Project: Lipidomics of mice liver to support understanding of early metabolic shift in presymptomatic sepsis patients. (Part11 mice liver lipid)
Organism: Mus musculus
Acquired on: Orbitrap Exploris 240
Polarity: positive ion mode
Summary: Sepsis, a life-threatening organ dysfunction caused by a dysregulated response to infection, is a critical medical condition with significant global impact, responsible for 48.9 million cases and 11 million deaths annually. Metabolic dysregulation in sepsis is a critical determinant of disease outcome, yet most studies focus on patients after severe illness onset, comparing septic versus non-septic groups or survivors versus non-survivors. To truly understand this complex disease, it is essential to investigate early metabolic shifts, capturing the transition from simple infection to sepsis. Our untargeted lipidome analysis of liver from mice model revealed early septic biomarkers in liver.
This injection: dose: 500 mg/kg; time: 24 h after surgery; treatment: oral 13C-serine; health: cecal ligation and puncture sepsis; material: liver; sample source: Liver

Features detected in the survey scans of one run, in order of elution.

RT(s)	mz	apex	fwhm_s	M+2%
54	578.040	1.7e5	6	-
55	428.389	4.5e5	3	-
55	616.463	3.7e5	5	10
56	572.437	4.3e5	8	-
56	350.173	1.5e5	3	-
56	412.863	1.4e5	15	-
57	518.324	5.2e5	5	-
57	528.411	4.7e5	7	6
57	597.375	1.8e5	4	-
57	416.389	1.5e5	3	-
57	334.178	1.4e5	3	-
57	484.384	4.3e5	9	-
57	247.169	1.2e5	3	-
58	432.384	1.2e5	5	-
58	806.584	1.2e5	5	-
59	440.358	4.3e5	9	-
59	503.114	2.2e5	4	-
59	590.322	6.8e5	3	17
59	652.292	3.5e5	3	15
59	718.531	2.8e5	5	-
59	762.558	2.2e5	4	-
59	372.311	1.6e5	4	-
59	606.295	1.3e5	3	-
60	850.543	5.5e5	5	12
60	442.295	4.1e5	3	-
60	425.775	2.3e5	4	-
60	369.206	2.3e5	3	-
60	468.308	1.4e5	3	-
60	311.222	1.2e5	5	-
61	674.505	4.1e5	5	-
61	472.342	7.3e5	3	-
61	596.335	1.6e5	3	-
61	633.351	1.4e5	3	-
62	430.404	1.2e6	3	-
62	630.479	3.8e5	5	-
62	548.275	3.7e5	3	-
62	277.216	3.4e5	3	-
62	564.240	2.8e5	3	-
62	521.657	2.3e5	3	-
62	385.274	2.1e5	3	-
62	628.292	1.9e5	3	-
62	632.228	1.5e5	3	-
63	586.453	5.1e5	5	-
63	398.327	3.9e5	4	-
63	781.982	3.7e5	5	-
63	355.284	2.8e5	5	-
63	566.322	2.8e5	4	-
63	418.353	2.4e5	10	-
63	395.277	1.7e5	4	-
63	446.400	6.6e5	3	-
63	275.201	6.5e5	3	-
63	432.420	1.3e5	3	-
64	494.324	1.3e6	4	7
64	299.078	1.0e6	3	-
64	202.078	9.0e5	7	-
64	542.322	8.3e5	3	-
64	225.043	7.8e5	3	-
64	281.051	7.3e5	3	-
64	224.062	6.0e5	3	-
64	542.426	5.7e5	4	-
64	355.070	4.3e5	3	-
64	448.186	2.8e5	3	-
64	227.022	2.1e5	3	-
65	298.082	1.3e6	3	-
65	570.356	7.0e5	3	-
65	498.400	5.1e5	5	-
65	225.060	4.5e5	3	-
65	604.293	3.6e5	3	-
65	396.332	3.4e5	5	-
65	572.335	3.3e5	3	-
65	554.288	3.1e5	3	-
65	248.059	2.4e5	3	-
65	203.086	2.4e5	4	-
65	540.240	1.7e5	3	-
65	361.274	1.6e5	3	-
65	478.177	1.5e5	3	-
65	420.154	1.5e5	3	-
65	207.033	1.3e5	5	-
65	672.280	1.3e5	3	-
65	379.305	1.2e5	4	-
65	214.089	1.2e5	52	-
65	564.296	2.7e5	3	-
65	233.190	2.3e5	3	-
65	524.275	1.7e5	3	-
65	452.278	1.3e5	4	-
65	301.216	1.2e5	3	-
66	454.374	4.5e5	5	-
66	335.279	3.6e5	4	27
66	620.359	3.3e5	3	-
66	352.306	1.5e5	4	-
66	592.328	1.4e5	3	-
66	442.353	1.3e5	3	-
67	732.547	1.3e5	6	-
67	410.348	3.7e5	5	-
67	528.309	1.8e5	3	-
68	530.288	3.9e5	3	-
68	291.253	2.5e5	3	-
68	688.521	1.4e5	6	-
69	644.495	1.4e5	7	-
69	390.337	1.4e5	3	-
